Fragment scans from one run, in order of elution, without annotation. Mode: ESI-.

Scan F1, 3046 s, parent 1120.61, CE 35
#m/z	norm. int. (%)
1099.55	100.0

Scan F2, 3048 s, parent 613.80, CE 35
#m/z	norm. int. (%)
319.96	11.1
369.10	23.1
403.18	16.1
472.60	65.0
477.05	14.8
503.52	12.7
517.14	35.7
525.26	32.8
545.40	31.6
546.74	16.9
551.16	9.7
555.03	9.5
559.03	11.7
567.22	20.8
567.98	34.4
571.34	4.5
577.22	8.8
595.83	100.0
596.73	13.7
604.65	16.0

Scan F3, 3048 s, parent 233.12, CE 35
#m/z	norm. int. (%)
188.97	2.3
215.08	100.0
217.01	2.2

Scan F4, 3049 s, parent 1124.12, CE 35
#m/z	norm. int. (%)
1042.22	100.0

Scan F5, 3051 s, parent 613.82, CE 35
#m/z	norm. int. (%)
330.51	11.2
357.01	10.8
386.02	5.9
442.01	3.5
475.67	3.5
476.57	10.6
498.38	3.5
525.02	2.2
536.95	4.6
545.30	12.4
566.36	7.0
566.97	4.2
567.67	45.4
570.97	5.9
577.28	4.2
577.97	8.8
587.80	3.5
594.72	19.5
596.07	100.0
597.21	7.3
603.34	7.3
604.26	16.1

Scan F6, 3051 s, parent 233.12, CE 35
#m/z	norm. int. (%)
215.20	100.0
233.15	2.1

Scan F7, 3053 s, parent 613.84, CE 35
#m/z	norm. int. (%)
357.79	26.7
409.41	12.4
451.93	21.7
460.09	25.4
501.21	13.8
516.14	18.7
529.55	19.3
541.18	14.0
545.20	11.7
546.81	17.3
550.00	24.4
550.98	63.9
551.60	29.9
560.09	21.4
567.32	57.4
568.91	88.9
571.74	11.6
578.44	85.3
583.77	74.4
595.27	100.0
595.92	42.9
604.28	95.1

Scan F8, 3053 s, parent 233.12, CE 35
#m/z	norm. int. (%)
215.13	100.0
217.12	2.3
233.16	3.4

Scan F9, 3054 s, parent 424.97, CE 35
#m/z	norm. int. (%)
282.36	14.9
285.35	28.5
295.23	38.1
333.14	15.6
334.89	28.3
356.92	26.9
378.19	52.9
379.01	97.0
380.24	18.9
381.02	14.8
382.35	16.5
397.11	12.3
405.08	63.6
406.00	44.3
407.22	100.0
408.50	20.2

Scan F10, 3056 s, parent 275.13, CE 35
#m/z	norm. int. (%)
230.98	3.4
239.17	29.1
257.15	100.0
259.43	3.4

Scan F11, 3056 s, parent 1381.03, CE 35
#m/z	norm. int. (%)
1380.48	100.0

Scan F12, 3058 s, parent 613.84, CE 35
#m/z	norm. int. (%)
370.98	32.8
377.27	36.8
387.47	69.3
459.27	17.0
478.25	26.2
479.06	42.8
521.07	11.3
522.00	51.6
523.45	24.8
526.91	9.7
556.08	20.8
567.08	69.1
567.92	50.7
569.40	48.1
573.48	61.6
576.93	93.2
578.18	55.9
584.35	56.5
585.38	50.0
595.36	100.0
596.02	6.5
604.16	47.7

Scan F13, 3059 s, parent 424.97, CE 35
#m/z	norm. int. (%)
264.90	26.1
285.18	19.3
331.32	11.9
336.53	13.8
340.50	16.1
346.86	34.4
357.07	9.0
363.25	16.1
365.35	30.6
369.24	26.9
378.24	19.2
379.07	39.9
380.11	8.2
381.23	100.0
383.31	8.6
388.20	10.4
389.18	12.4
393.12	13.7
397.09	35.8
407.08	83.3
409.04	43.9
416.02	50.2

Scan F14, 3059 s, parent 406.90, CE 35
#m/z	norm. int. (%)
293.03	10.7
306.71	3.8
311.03	100.0
327.38	2.1
331.02	3.0
343.14	2.2
345.12	3.9
347.06	2.5
361.15	11.1
363.18	7.8
373.20	4.3
388.81	30.0
398.12	4.3
407.00	3.4

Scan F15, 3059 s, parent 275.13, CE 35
#m/z	norm. int. (%)
126.77	2.4
213.24	2.1
230.93	4.1
239.26	13.1
241.13	5.3
257.15	100.0
259.28	2.1

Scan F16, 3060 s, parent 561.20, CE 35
#m/z	norm. int. (%)
226.93	5.3
312.21	9.4
315.04	9.4
458.35	22.4
465.37	10.4
469.50	13.1
486.90	34.6
489.01	8.0
490.28	33.0
498.09	7.1
512.45	7.6
514.47	62.0
515.19	76.5
517.17	43.2
522.95	8.0
525.16	48.7
526.05	25.1
530.75	11.4
539.45	17.2
542.25	19.6
542.88	100.0
544.26	14.9

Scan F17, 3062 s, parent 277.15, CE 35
#m/z	norm. int. (%)
165.10	4.4
199.05	10.0
215.16	13.3
233.19	2.8
234.88	3.3
241.14	11.1
259.09	100.0

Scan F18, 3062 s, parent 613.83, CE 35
#m/z	norm. int. (%)
411.07	5.6
416.48	5.0
434.87	13.3
491.48	10.3
495.47	11.6
512.96	13.4
516.51	11.7
541.97	6.0
544.75	4.8
551.93	4.7
554.49	23.4
555.37	7.7
560.69	14.7
567.01	25.2
567.91	25.0
569.39	12.1
570.87	5.5
576.45	8.0
577.69	5.9
580.98	5.9
595.15	100.0
596.10	17.0

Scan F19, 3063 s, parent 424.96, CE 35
#m/z	norm. int. (%)
140.26	4.6
160.56	9.8
184.89	16.0
264.09	6.2
307.33	4.5
321.11	3.5
328.72	24.1
337.27	5.5
343.15	3.9
353.32	13.0
365.32	3.5
378.21	10.0
379.11	100.0
381.45	16.8
383.24	5.6
389.40	7.0
397.07	13.9
402.52	10.6
406.72	99.4
409.93	4.5
418.10	7.9
424.87	28.3

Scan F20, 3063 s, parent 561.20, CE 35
#m/z	norm. int. (%)
285.22	10.5
379.31	9.7
415.42	29.4
419.11	16.6
432.96	8.3
466.54	13.5
469.85	9.9
492.89	8.1
497.31	9.0
499.83	12.0
503.24	36.6
514.26	14.9
515.36	100.0
517.14	38.9
517.94	22.9
520.84	7.5
524.64	7.2
526.46	4.6
530.90	43.2
534.27	18.1
539.14	7.3
543.05	68.6

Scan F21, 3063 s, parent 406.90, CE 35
#m/z	norm. int. (%)
293.06	13.1
303.49	2.7
307.21	2.6
309.63	3.1
311.00	100.0
339.51	2.2
355.07	6.6
358.99	2.2
360.23	4.4
361.21	14.1
362.46	5.8
363.13	8.1
364.76	2.7
369.05	3.5
370.48	2.0
371.30	3.7
378.23	5.1
383.23	3.6
388.96	42.5
389.62	3.2

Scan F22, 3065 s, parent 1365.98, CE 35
#m/z	norm. int. (%)
498.47	35.5
1055.73	100.0
1106.07	46.2
1206.29	26.0
1339.12	51.5

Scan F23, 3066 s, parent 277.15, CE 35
#m/z	norm. int. (%)
199.26	4.5
215.13	14.4
233.07	4.5
241.28	5.1
256.80	4.0
259.20	100.0
260.10	2.7

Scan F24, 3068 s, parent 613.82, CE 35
#m/z	norm. int. (%)
351.06	7.2
364.99	8.7
392.54	7.4
406.00	19.7
413.20	12.7
465.30	15.9
469.50	10.9
509.91	17.5
517.21	9.2
523.09	10.0
527.99	6.9
540.21	14.1
563.89	17.6
566.79	17.5
567.80	48.0
568.93	7.4
572.82	15.1
581.52	19.3
584.30	8.1
595.41	100.0
596.28	7.0
613.75	76.7

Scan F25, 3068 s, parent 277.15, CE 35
#m/z	norm. int. (%)
199.19	10.9
215.15	10.2
231.10	3.9
233.10	6.1
241.11	11.1
257.25	2.6
259.24	100.0
272.98	2.7

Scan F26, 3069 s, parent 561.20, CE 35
#m/z	norm. int. (%)
281.27	13.7
372.25	11.6
373.10	23.1
375.22	10.4
395.68	41.3
419.78	17.1
421.12	41.0
464.99	10.4
476.54	16.6
486.99	48.5
497.21	25.6
499.65	38.3
514.71	84.9
515.44	15.0
516.95	39.3
520.72	11.6
525.09	66.4
529.61	16.1
540.97	11.8
542.65	100.0
543.60	62.9
546.95	24.6

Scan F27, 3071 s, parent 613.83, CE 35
#m/z	norm. int. (%)
199.08	8.9
255.35	10.2
279.16	12.9
357.49	11.6
384.50	28.9
508.19	15.6
521.90	13.3
529.23	18.4
541.96	11.5
548.96	44.9
551.15	12.3
552.11	16.3
555.38	45.0
559.07	10.6
564.84	32.1
567.52	100.0
569.89	28.3
575.11	29.0
590.77	24.3
596.04	55.2
599.15	10.9
605.55	9.2

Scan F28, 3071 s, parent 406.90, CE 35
#m/z	norm. int. (%)
151.17	3.5
259.11	2.1
293.06	13.1
310.99	100.0
317.38	2.1
318.53	3.7
322.34	2.8
349.29	2.5
353.20	2.9
360.35	13.8
361.07	20.9
363.13	8.9
364.62	2.9
369.87	6.3
371.47	4.4
373.45	2.4
388.94	54.0
397.53	13.5

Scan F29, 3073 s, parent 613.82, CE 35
#m/z	norm. int. (%)
255.09	6.8
370.23	12.9
394.45	42.0
422.10	23.9
436.78	8.5
464.14	36.4
502.53	14.9
522.80	10.3
546.39	32.9
566.85	36.4
567.85	45.7
572.51	47.6
577.31	56.0
585.36	100.0
587.81	7.0
592.95	12.2
594.91	59.3
596.70	36.4
597.79	25.6
604.28	79.0
605.92	47.8

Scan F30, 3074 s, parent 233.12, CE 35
#m/z	norm. int. (%)
189.00	2.3
215.07	100.0
217.20	2.7

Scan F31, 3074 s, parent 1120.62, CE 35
#m/z	norm. int. (%)
902.81	29.3
1023.14	56.8
1084.57	100.0
1101.91	39.1

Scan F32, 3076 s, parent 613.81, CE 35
#m/z	norm. int. (%)
293.33	19.3
347.26	30.8
427.34	47.2
460.11	100.0
461.38	57.3
484.37	27.1
518.02	58.3
530.00	42.8
545.94	18.4
552.04	32.2
565.33	19.1
567.14	94.4
567.82	36.3
569.09	25.0
570.01	29.8
575.49	17.3
576.15	21.2
578.02	41.4
582.28	27.3
584.48	21.0
590.65	46.2
595.37	21.5

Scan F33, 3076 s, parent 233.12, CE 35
#m/z	norm. int. (%)
215.07	100.0
217.13	2.2

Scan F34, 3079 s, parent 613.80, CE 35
#m/z	norm. int. (%)
382.20	55.8
423.35	96.5
440.71	25.5
484.39	78.1
520.87	34.2
522.36	51.0
523.88	31.9
538.47	23.5
539.72	68.7
549.17	54.0
550.32	24.0
567.22	79.5
569.37	23.1
570.47	53.8
573.07	90.9
581.46	38.4
590.51	100.0
593.89	28.3
594.61	45.6
595.54	55.3
596.30	35.9
604.23	65.8

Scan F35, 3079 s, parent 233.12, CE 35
#m/z	norm. int. (%)
215.10	100.0
217.22	2.2

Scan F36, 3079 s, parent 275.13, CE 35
#m/z	norm. int. (%)
231.02	3.4
239.22	23.2
241.03	3.5
257.16	100.0

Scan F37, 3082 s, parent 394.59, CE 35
#m/z	norm. int. (%)
207.21	9.9
235.87	8.1
244.72	10.0
287.32	8.8
291.62	8.1
295.34	5.4
299.16	6.1
304.74	14.0
313.45	12.2
315.22	15.4
320.77	6.5
331.12	6.5
332.32	10.3
347.38	15.1
348.69	40.7
351.24	27.0
358.20	24.3
366.45	21.5
374.11	8.2
376.48	21.7
377.29	100.0
385.43	23.1

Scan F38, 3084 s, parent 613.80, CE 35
#m/z	norm. int. (%)
306.14	31.1
323.40	36.7
443.63	13.3
469.00	18.4
495.03	33.0
512.07	8.6
527.83	44.3
528.81	22.9
539.68	11.0
545.95	12.4
546.91	25.0
548.04	15.4
555.14	77.3
556.28	8.7
567.23	100.0
568.89	25.7
570.74	58.2
589.84	28.3
591.07	6.3
595.37	44.6
595.99	58.0
597.89	28.9

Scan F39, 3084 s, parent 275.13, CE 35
#m/z	norm. int. (%)
200.69	3.7
215.06	2.2
231.00	7.1
239.28	27.9
241.28	2.7
257.22	100.0

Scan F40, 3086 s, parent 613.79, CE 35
#m/z	norm. int. (%)
281.93	16.6
346.96	7.1
355.02	6.6
371.40	5.9
383.44	32.9
467.47	11.0
511.95	20.1
519.77	6.1
525.26	8.3
538.67	14.0
551.88	22.7
555.57	7.3
566.81	9.4
568.13	25.8
577.55	100.0
581.98	65.1
585.10	20.7
590.35	6.1
591.50	45.0
595.92	42.2
599.16	42.8
604.79	9.3

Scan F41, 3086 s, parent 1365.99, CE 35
#m/z	norm. int. (%)
1303.39	48.3
1347.68	59.7
1356.33	100.0

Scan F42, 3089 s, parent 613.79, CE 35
#m/z	norm. int. (%)
354.15	19.0
376.12	18.7
383.44	14.7
465.80	26.2
517.04	36.3
529.68	30.5
532.63	39.0
545.15	21.6
549.57	17.7
554.64	21.6
566.09	13.7
566.90	55.7
567.55	19.8
569.90	19.9
576.89	17.0
579.39	17.1
586.46	23.0
588.79	17.1
595.35	100.0
596.77	44.8
603.90	70.4
605.19	39.7

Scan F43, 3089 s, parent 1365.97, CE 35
#m/z	norm. int. (%)
906.63	18.7
931.13	100.0

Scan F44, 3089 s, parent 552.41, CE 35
#m/z	norm. int. (%)
203.74	22.8
308.05	8.8
337.26	13.3
372.02	6.6
391.53	25.2
424.25	7.3
463.08	6.0
477.88	7.1
481.01	20.8
485.00	11.8
506.06	58.5
506.76	7.4
507.71	25.8
516.11	12.2
520.14	17.1
521.94	14.5
525.18	13.9
529.67	29.3
533.89	51.8
534.85	100.0
542.86	10.1
552.66	7.7

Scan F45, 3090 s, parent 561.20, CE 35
#m/z	norm. int. (%)
171.86	13.8
246.09	10.0
259.10	7.2
295.03	11.6
304.49	8.3
357.21	9.3
358.57	7.2
394.89	7.8
415.76	8.8
440.06	12.5
455.80	7.7
475.75	6.3
487.77	17.9
490.91	38.5
493.86	18.0
498.47	9.1
499.55	4.5
515.11	85.6
525.90	9.1
543.20	100.0
544.05	12.6
544.90	17.9

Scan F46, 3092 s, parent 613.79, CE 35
#m/z	norm. int. (%)
259.18	10.0
267.09	10.2
339.46	6.9
482.64	12.1
515.36	8.2
519.94	6.4
521.82	14.3
522.84	7.0
545.92	7.6
553.39	22.1
559.92	37.9
561.51	51.2
566.96	27.0
567.79	7.6
569.24	81.6
581.46	41.9
594.93	69.6
595.92	100.0
596.95	39.5
603.53	23.6
604.20	68.9
613.91	10.9

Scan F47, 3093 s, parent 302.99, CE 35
#m/z	norm. int. (%)
241.15	3.8
259.18	3.6
267.28	2.8
285.12	100.0

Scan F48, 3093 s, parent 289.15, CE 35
#m/z	norm. int. (%)
146.89	5.1
253.22	14.4
271.20	100.0

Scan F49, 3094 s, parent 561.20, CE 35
#m/z	norm. int. (%)
202.76	8.8
259.09	6.4
401.08	9.5
418.68	8.3
427.15	13.0
453.96	18.5
471.86	7.6
480.14	9.6
489.66	29.6
498.37	10.7
515.02	53.9
516.05	23.7
516.95	8.2
518.36	14.4
526.07	14.1
536.83	26.9
542.00	18.2
543.00	100.0
543.87	9.9
551.56	15.4
553.16	19.0
560.92	9.4

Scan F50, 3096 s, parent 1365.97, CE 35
#m/z	norm. int. (%)
1305.28	100.0

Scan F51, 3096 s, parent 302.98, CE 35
#m/z	norm. int. (%)
223.29	2.1
259.10	7.1
285.09	100.0

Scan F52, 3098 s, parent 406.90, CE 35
#m/z	norm. int. (%)
225.38	2.7
291.45	2.7
292.90	7.5
303.79	2.0
308.02	2.7
311.03	100.0
314.22	4.6
316.21	4.7
320.37	2.6
333.06	5.5
343.33	2.2
344.01	5.5
360.41	3.5
361.35	9.1
369.00	2.6
387.53	5.4
389.10	49.8
390.03	3.0

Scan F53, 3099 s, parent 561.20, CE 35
#m/z	norm. int. (%)
321.24	31.8
324.35	31.9
415.63	39.9
424.85	15.2
447.98	18.8
463.15	20.6
465.38	15.4
466.91	25.6
479.17	52.7
488.38	66.5
497.44	26.8
498.23	39.9
498.97	25.2
501.91	29.2
515.01	46.5
517.31	62.0
519.53	28.4
541.05	38.1
542.77	60.9
543.75	100.0
546.00	16.8
561.59	36.2

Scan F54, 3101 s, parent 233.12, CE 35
#m/z	norm. int. (%)
215.05	100.0
217.26	2.5

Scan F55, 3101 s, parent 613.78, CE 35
#m/z	norm. int. (%)
363.10	5.4
461.33	17.0
466.76	6.2
511.47	7.5
514.43	5.4
517.34	12.1
527.55	17.1
540.09	10.7
542.46	11.0
560.33	6.7
564.77	18.5
567.03	78.3
568.00	67.6
568.90	18.3
569.86	18.6
573.26	5.5
575.48	20.2
578.80	6.3
586.78	6.6
593.31	10.3
595.43	100.0
604.01	8.1

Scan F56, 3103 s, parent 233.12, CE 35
#m/z	norm. int. (%)
188.94	2.9
215.10	100.0
217.08	2.5

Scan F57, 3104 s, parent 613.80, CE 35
#m/z	norm. int. (%)
232.96	4.5
242.78	13.4
304.25	9.2
343.07	16.4
455.17	10.2
470.76	13.9
516.35	12.3
538.03	13.4
542.43	30.1
553.44	7.0
567.05	16.2
567.93	24.9
569.63	10.7
571.74	100.0
576.85	23.3
584.76	27.5
585.45	22.3
591.39	29.3
595.18	60.3
595.99	13.4
605.21	22.7
608.99	21.6

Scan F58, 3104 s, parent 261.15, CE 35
#m/z	norm. int. (%)
215.00	3.3
216.98	5.6
218.28	2.0
225.00	2.0
243.12	100.0
243.80	2.8
259.07	2.0

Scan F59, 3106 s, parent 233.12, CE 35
#m/z	norm. int. (%)
215.15	100.0
217.06	2.6

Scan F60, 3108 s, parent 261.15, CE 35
#m/z	norm. int. (%)
215.05	6.0
217.06	4.7
243.15	100.0

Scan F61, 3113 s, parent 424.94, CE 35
#m/z	norm. int. (%)
303.37	21.4
313.06	28.9
329.17	45.2
333.28	30.3
339.26	25.6
350.66	34.0
355.74	30.6
357.03	66.9
377.12	19.1
377.84	16.8
379.10	88.2
380.14	13.8
381.16	59.3
387.11	24.8
388.27	17.7
401.46	72.9
404.03	16.9
407.05	100.0
407.94	52.2
409.40	16.4
415.26	39.6
424.91	24.3

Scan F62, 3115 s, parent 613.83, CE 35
#m/z	norm. int. (%)
375.18	51.5
406.07	14.1
449.25	6.4
460.21	4.7
469.59	13.3
510.28	8.7
511.82	22.6
552.11	36.5
567.50	100.0
577.40	58.7
578.05	14.5
594.98	77.3
595.70	81.8
596.55	26.0
597.18	44.3
604.43	60.5

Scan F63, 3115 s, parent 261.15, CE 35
#m/z	norm. int. (%)
215.02	4.3
217.01	8.3
243.15	100.0

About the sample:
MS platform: LTQ-FT (Thermo Fisher Scientific)
Sample: blank or medium control
Title: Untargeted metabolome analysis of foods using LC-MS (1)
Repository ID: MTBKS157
